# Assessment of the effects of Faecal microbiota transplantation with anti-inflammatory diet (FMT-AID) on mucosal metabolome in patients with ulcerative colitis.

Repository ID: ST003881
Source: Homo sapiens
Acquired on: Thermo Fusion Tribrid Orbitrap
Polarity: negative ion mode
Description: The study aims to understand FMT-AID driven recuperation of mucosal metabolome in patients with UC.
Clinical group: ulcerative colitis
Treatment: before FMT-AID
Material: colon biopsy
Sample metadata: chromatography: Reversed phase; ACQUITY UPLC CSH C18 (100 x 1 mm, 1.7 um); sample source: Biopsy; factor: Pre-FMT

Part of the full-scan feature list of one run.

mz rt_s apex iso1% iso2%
130.929 709 3.2e4 - -
130.947 709 2.5e4 - -
174.960 709 2.0e4 - -
100.925 709 1.8e4 - -
288.937 709 1.8e4 - -
719.274 709 1.6e4 - -
174.981 709 1.4e4 - -
117.936 709 1.2e4 - -
353.306 709 1.2e4 - -
355.669 709 1.2e4 - -
244.948 709 1.2e4 - -
553.321 709 1.1e4 - -
469.227 709 8.7e3 - -
322.887 710 7.1e4 - -
254.623 710 3.6e4 27 -
324.882 710 3.0e4 - -
160.977 710 2.8e4 - -
115.934 710 1.9e4 - -
414.890 710 1.6e4 - -
134.922 710 1.5e4 - -
104.929 710 1.3e4 - -
245.049 710 1.3e4 - -
308.907 710 1.2e4 - -
133.923 712 5.7e4 - -
102.933 712 4.0e4 - -
226.966 712 3.2e4 - -
552.367 712 2.9e4 - -
434.872 712 2.2e4 - -
502.860 712 2.0e4 - -
115.907 712 1.9e4 - -
174.952 712 1.8e4 - -
196.922 712 1.4e4 - -
174.931 712 1.3e4 - -
393.241 712 1.2e4 - -
145.942 712 1.2e4 - -
460.857 712 1.2e4 - -
172.991 712 1.1e4 - -
367.159 712 9.1e3 - -
440.889 714 9.3e4 - -
260.916 714 6.5e4 - -
302.634 714 5.1e4 36 -
148.919 714 5.0e4 - -
328.904 714 4.8e4 - -
510.253 714 4.4e4 31 -
390.874 714 4.1e4 - -
574.423 714 3.4e4 - -
355.168 714 2.7e4 - -
336.160 714 2.6e4 - -
392.870 714 1.8e4 - -
130.941 714 1.8e4 - -
330.899 714 1.8e4 - -
115.918 714 1.7e4 - -
570.847 714 1.6e4 - -
452.845 714 1.3e4 - -
526.849 714 1.3e4 - -
398.887 714 1.2e4 - -
388.874 714 1.2e4 - -
520.832 714 1.0e4 - -
420.907 714 9.9e3 - -
464.315 716 3.7e4 33 -
458.862 716 3.3e4 - -
262.912 716 2.7e4 - -
419.240 716 2.7e4 - -
117.925 716 2.3e4 - -
172.958 716 1.5e4 - -
156.996 716 1.4e4 - -
500.278 716 1.3e4 - -
482.877 716 1.1e4 - -
168.030 716 1.1e4 - -
213.964 716 9.5e3 - -
207.012 717 3.9e4 - -
328.881 717 3.4e4 - -
148.939 717 2.1e4 - -
138.871 717 1.6e4 - -
174.952 717 1.5e4 - -
84.990 717 1.3e4 - -
83.931 717 9.1e3 - -
232.932 717 8.6e3 - -
154.933 719 8.7e4 - -
180.862 719 7.2e4 - -
200.920 719 6.0e4 - -
266.910 719 5.7e4 - -
156.930 719 4.5e4 - -
134.875 719 4.4e4 - -
188.894 719 4.4e4 - -
202.918 719 4.2e4 - -
190.891 719 3.8e4 - -
91.013 719 3.4e4 - -
158.928 719 3.3e4 - -
334.898 719 3.2e4 - -
268.907 719 3.1e4 - -
144.904 719 2.8e4 - -
182.859 719 2.7e4 - -
270.906 719 2.7e4 - -
146.901 719 2.5e4 - -
138.869 719 2.5e4 - -
330.878 719 2.2e4 - -
112.940 719 2.1e4 - -
258.878 719 2.0e4 - -
182.861 719 2.0e4 - -
100.926 719 2.0e4 - -
184.858 719 1.7e4 - -
396.868 719 1.7e4 - -
336.895 719 1.4e4 - -
115.907 719 1.4e4 - -
148.900 719 1.3e4 - -
474.192 719 1.3e4 - -
112.971 719 1.0e4 - -
168.836 721 6.6e4 - -
178.865 721 6.3e4 - -
136.872 721 5.5e4 - -
110.943 721 3.3e4 - -
166.994 721 3.1e4 - -
256.881 721 2.6e4 - -
402.885 721 2.1e4 - -
172.832 721 1.9e4 - -
192.890 721 1.6e4 - -
136.894 721 1.6e4 - -
338.893 721 1.4e4 - -
114.939 721 1.3e4 - -
257.919 721 1.2e4 - -
324.869 721 1.1e4 - -
68.996 721 1.0e4 - -
172.830 723 5.2e4 - -
396.891 723 2.6e4 - -
174.829 723 2.0e4 - -
159.947 723 1.5e4 - -
606.275 723 1.3e4 - -
182.900 723 1.2e4 - -
644.852 723 1.2e4 - -
169.014 723 1.2e4 - -
456.862 723 1.2e4 - -
250.888 723 1.1e4 - -
238.078 723 1.1e4 - -
130.948 723 1.1e4 - -
396.877 723 1.1e4 - -
261.008 723 8.5e3 - -
154.974 725 5.7e4 - -
506.197 725 2.6e4 - -
100.945 725 1.6e4 - -
130.960 725 1.6e4 - -
174.827 725 1.2e4 - -
112.051 725 1.1e4 - -
246.062 725 9.5e3 - -
126.979 725 8.3e3 - -
328.890 726 2.2e4 - -
233.057 726 2.1e4 - -
287.612 726 2.0e4 - -
100.935 726 1.6e4 - -
266.919 726 1.4e4 - -
216.977 726 1.3e4 - -
323.125 726 1.2e4 - -
464.879 726 1.1e4 - -
236.026 726 1.0e4 - -
462.880 726 8.9e3 - -
192.993 728 6.8e4 - -
267.044 728 5.8e4 - -
232.915 728 5.5e4 - -
198.932 728 5.2e4 - -
244.972 728 4.9e4 - -
270.971 728 4.7e4 - -
508.876 728 4.4e4 - -
231.052 728 4.0e4 - -
368.890 728 3.2e4 - -
294.954 728 2.0e4 - -
258.021 728 1.5e4 - -
315.127 728 1.2e4 - -
266.053 728 1.2e4 - -
327.921 728 1.1e4 - -
224.062 728 9.1e3 - -
256.992 728 9.0e3 - -
122.975 728 8.8e3 - -
264.935 728 8.6e3 - -
334.906 728 8.2e3 - -
109.029 728 7.8e3 - -
233.067 728 7.2e3 - -
446.906 730 5.7e4 - -
242.976 730 4.1e4 - -
246.075 730 3.6e4 - -
238.932 730 3.6e4 - -
260.902 730 3.4e4 - -
145.923 730 3.3e4 - -
436.877 730 1.8e4 - -
374.907 730 1.5e4 - -
251.031 730 1.3e4 - -
202.961 730 1.3e4 - -
334.969 730 1.3e4 - -
222.948 730 1.2e4 - -
203.499 730 1.2e4 - -
259.010 730 1.2e4 - -
638.835 730 9.8e3 - -
208.922 730 9.5e3 - -
193.072 730 9.4e3 - -
184.950 730 9.2e3 - -
292.462 730 8.6e3 - -
178.963 730 8.6e3 - -
124.894 730 8.0e3 - -
152.978 732 7.3e4 - -
266.036 732 3.9e4 19 -
90.994 732 3.2e4 - -
514.893 732 3.0e4 - -
185.038 732 2.9e4 - -
320.953 732 2.1e4 - -
266.018 732 1.9e4 - -
204.957 732 1.9e4 - -
452.923 732 1.8e4 - -
164.998 732 1.3e4 - -
430.860 732 1.2e4 - -
248.073 732 1.1e4 - -
395.909 732 1.1e4 - -
520.911 732 8.5e3 - -
304.237 732 7.8e3 - -
576.864 733 2.4e4 - -
254.054 733 2.0e4 - -
294.885 733 1.6e4 - -
314.055 733 9.2e3 - -
140.986 735 9.1e4 - -
202.997 735 7.3e4 - -
300.902 735 4.5e4 - -
306.919 735 2.7e4 - -
234.912 735 1.8e4 - -
280.938 735 1.6e4 - -
197.022 735 1.5e4 - -
240.929 735 1.4e4 - -
267.546 735 1.3e4 - -
339.878 735 1.2e4 - -
362.873 735 1.1e4 - -
379.922 735 1.1e4 - -
336.856 735 9.6e3 - -
228.960 737 4.5e4 - -
240.081 737 2.9e4 - -
306.938 737 2.4e4 - -
284.878 737 1.6e4 - -
136.863 737 1.4e4 - -
216.922 737 1.2e4 - -
282.029 737 9.4e3 - -
215.922 739 6.9e4 - -
150.983 739 2.6e4 - -
185.911 739 2.0e4 - -
207.968 739 1.8e4 - -
253.919 739 1.5e4 - -
351.905 739 1.2e4 - -
323.029 739 1.1e4 - -
504.865 739 1.1e4 - -
243.890 739 1.0e4 - -
442.894 739 9.8e3 - -
100.932 739 9.4e3 - -
210.950 739 8.9e3 - -
112.999 741 1.6e4 - -
188.903 741 1.6e4 - -
498.848 741 1.1e4 - -
299.924 741 1.1e4 - -
566.835 741 8.7e3 - -
310.937 741 7.8e3 - -
297.036 742 1.2e4 - -
370.887 742 1.2e4 - -
112.972 742 1.1e4 - -
130.947 742 9.2e3 - -
235.858 742 8.3e3 - -
130.929 744 1.8e4 - -
279.867 744 1.4e4 - -
329.849 744 1.3e4 - -
177.903 744 8.5e3 - -
331.846 744 8.2e3 - -
90.994 746 4.6e4 - -
116.914 746 1.3e4 - -
349.907 746 1.2e4 - -
308.916 746 1.1e4 - -
357.922 746 1.1e4 - -
136.964 746 1.0e4 - -
211.098 746 9.0e3 - -
188.933 746 6.7e3 - -
219.952 748 2.7e4 - -
438.567 748 2.0e4 - -
233.861 748 1.3e4 - -
281.864 748 1.1e4 - -
195.953 748 9.3e3 - -
324.529 748 8.6e3 - -
228.997 748 7.5e3 - -
104.954 749 6.3e4 - -
166.924 749 5.4e4 - -
92.928 749 2.6e4 - -
257.007 749 1.2e4 - -
342.060 751 1.3e4 - -
305.018 751 1.2e4 - -
174.926 751 8.1e3 - -
110.025 751 7.1e3 - -
289.934 753 1.8e4 - -
207.015 753 1.5e4 - -
226.996 753 1.2e4 - -
146.923 755 3.5e4 - -
177.957 755 3.3e4 - -
201.889 755 2.7e4 - -
121.944 755 2.7e4 - -
136.863 755 1.7e4 - -
135.895 755 1.3e4 - -
154.898 755 1.3e4 - -
213.880 755 1.3e4 - -
547.957 755 1.1e4 - -
126.881 755 9.5e3 - -
357.873 755 7.6e3 - -
211.918 757 5.2e4 - -
135.902 757 2.5e4 - -
165.894 757 1.9e4 - -
131.951 757 9.6e3 - -
310.937 757 8.6e3 - -
269.838 757 7.9e3 - -
297.862 757 7.7e3 - -
160.842 758 3.6e4 - -
90.994 758 3.2e4 - -
193.952 758 2.4e4 - -
94.925 758 1.9e4 - -
203.886 758 1.8e4 - -
271.929 758 1.5e4 - -
265.851 760 8.8e4 - -
91.013 760 4.6e4 - -
162.839 760 3.5e4 - -
213.915 760 2.0e4 - -
172.868 760 1.2e4 - -
344.040 760 7.4e3 - -
290.874 760 7.2e3 - -
269.212 760 6.4e3 - -
134.865 762 4.6e4 - -
136.863 762 2.5e4 - -
259.816 762 2.3e4 - -
223.840 762 1.2e4 - -
269.845 762 1.2e4 - -
189.871 762 1.0e4 - -
155.866 762 1.0e4 - -
171.832 762 1.0e4 - -
174.829 762 1.0e4 - -
266.851 762 7.0e3 - -
132.868 764 8.4e4 - -
255.822 764 7.4e4 - -
257.819 764 6.4e4 - -
207.837 764 5.2e4 - -
163.897 764 4.9e4 - -
136.892 764 4.1e4 - -
315.833 764 3.7e4 - -
134.866 764 3.4e4 - -
167.837 764 3.3e4 - -
317.831 764 2.7e4 - -
187.874 764 2.0e4 - -
138.980 764 1.7e4 - -
127.870 764 1.5e4 - -
112.972 764 1.0e4 - -
271.835 764 8.6e3 - -
219.845 765 7.2e4 - -
267.848 765 6.6e4 - -
119.907 765 3.4e4 - -
180.900 765 2.4e4 - -
174.887 765 2.3e4 - -
336.043 765 2.2e4 - -
125.873 765 2.0e4 - -
209.834 765 1.9e4 - -
170.871 765 1.8e4 - -
261.939 765 9.0e3 - -
281.854 765 8.8e3 - -
157.863 765 8.7e3 - -
173.118 765 8.4e3 - -
281.249 765 6.9e3 - -
225.017 765 6.1e3 - -
91.013 767 4.4e4 - -
90.995 767 3.0e4 - -
169.833 767 2.5e4 - -
153.868 767 1.6e4 - -
667.093 767 1.1e4 - -
221.010 767 1.0e4 - -
219.863 767 9.1e3 - -
222.886 767 8.0e3 - -
221.843 769 4.7e4 - -
325.537 769 2.3e4 - -
136.863 769 2.0e4 - -
316.532 769 1.3e4 - -
121.904 769 1.2e4 - -
458.078 769 9.2e3 - -
319.828 769 6.5e3 - -
365.849 769 5.9e3 - -
215.869 771 6.9e4 - -
205.840 771 5.3e4 - -
217.866 771 4.4e4 - -
136.910 771 8.5e3 - -
176.884 773 7.6e3 - -
146.983 774 9.8e3 - -
263.856 774 6.2e3 - -
164.836 776 1.3e4 - -
199.001 776 1.1e4 - -
338.875 776 8.3e3 - -
148.939 776 8.1e3 - -
146.923 778 3.1e4 - -
652.082 778 8.7e3 - -
324.529 778 8.1e3 - -
204.957 778 6.8e3 - -
182.897 780 8.7e3 - -
172.061 780 7.2e3 - -
628.071 780 7.1e3 - -
191.056 780 7.0e3 - -
205.087 781 6.5e3 - -
91.013 783 3.6e4 - -
112.999 783 2.3e4 - -
